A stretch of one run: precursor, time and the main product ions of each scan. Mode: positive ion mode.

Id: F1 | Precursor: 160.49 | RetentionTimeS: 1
# peak_mz	Abundance
100.92	1111
112.97	972
113.90	6089
114.98	1200
115.97	930
117.92	1210
131.92	10000
132.92	1316
143.01	904
151.42	932
END

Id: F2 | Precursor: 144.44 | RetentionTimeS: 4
# peak_mz	Abundance
96.87	3025
97.82	10000
100.95	1263
101.86	2563
END

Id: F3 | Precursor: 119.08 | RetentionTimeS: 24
# peak_mz	Abundance
57.78	7646
58.80	10000
71.81	1949
END

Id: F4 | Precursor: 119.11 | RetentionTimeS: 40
# peak_mz	Abundance
57.80	8730
58.80	10000
71.92	1484
102.04	499
END

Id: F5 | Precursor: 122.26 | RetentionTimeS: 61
# peak_mz	Abundance
80.91	1332
102.94	3125
104.99	3303
106.00	402
108.91	423
113.39	10000
115.32	793
END

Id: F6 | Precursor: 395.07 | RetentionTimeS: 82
# peak_mz	Abundance
161.37	1100
238.43	6328
239.33	3525
252.27	3484
253.26	2556
362.38	1429
377.50	1294
378.48	3018
379.44	10000
380.33	2206
END

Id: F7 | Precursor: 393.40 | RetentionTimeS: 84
# peak_mz	Abundance
160.99	1438
175.03	2100
238.09	4158
239.11	2571
252.11	4529
253.14	2361
295.17	3118
377.22	7788
378.25	2172
379.23	10000
END

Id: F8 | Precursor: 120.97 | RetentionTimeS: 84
# peak_mz	Abundance
58.89	862
73.91	3257
101.85	10000
102.96	1057
END

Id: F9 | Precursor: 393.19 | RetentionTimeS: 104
# peak_mz	Abundance
239.76	2457
252.40	2328
253.29	4226
295.70	5757
296.53	4341
361.28	2219
376.14	2542
377.50	6655
378.35	10000
393.05	9180
END

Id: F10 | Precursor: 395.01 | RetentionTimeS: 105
# peak_mz	Abundance
161.01	699
238.09	3110
239.12	2157
252.07	2036
253.06	1334
362.27	925
377.25	812
378.27	621
379.22	10000
380.25	2600
END

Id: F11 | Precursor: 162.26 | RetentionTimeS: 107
# peak_mz	Abundance
59.91	10000
83.86	6157
101.93	2986
102.84	9658
114.99	2954
129.92	1633
132.93	4336
142.93	6016
143.98	7803
145.05	1067
END

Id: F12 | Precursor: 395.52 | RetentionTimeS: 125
# peak_mz	Abundance
161.04	750
175.01	557
238.05	3232
239.07	2167
252.04	2031
253.04	1332
362.25	832
377.29	796
379.22	10000
380.27	2891
END

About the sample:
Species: Streptomyces coelicolor
MS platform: LTQ FT
Study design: Streptomyces coelicolor colonies on agar were analysed by nanoDESI-MS to test the effect of an actinobacterial signaling metabolite (HYM) compared with untreated controls. Colonies were sampled over several days in polar and non-polar modes.
Preparation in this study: nanoDESI-MS directly from colonies on agar; polar and non-polar extraction solvents; LTQ FT instrument.
Treatment: HYM signaling metabolite
Material: colony on agar
Title: Streptomyces coelicolor vs. bacterial signaling molecules
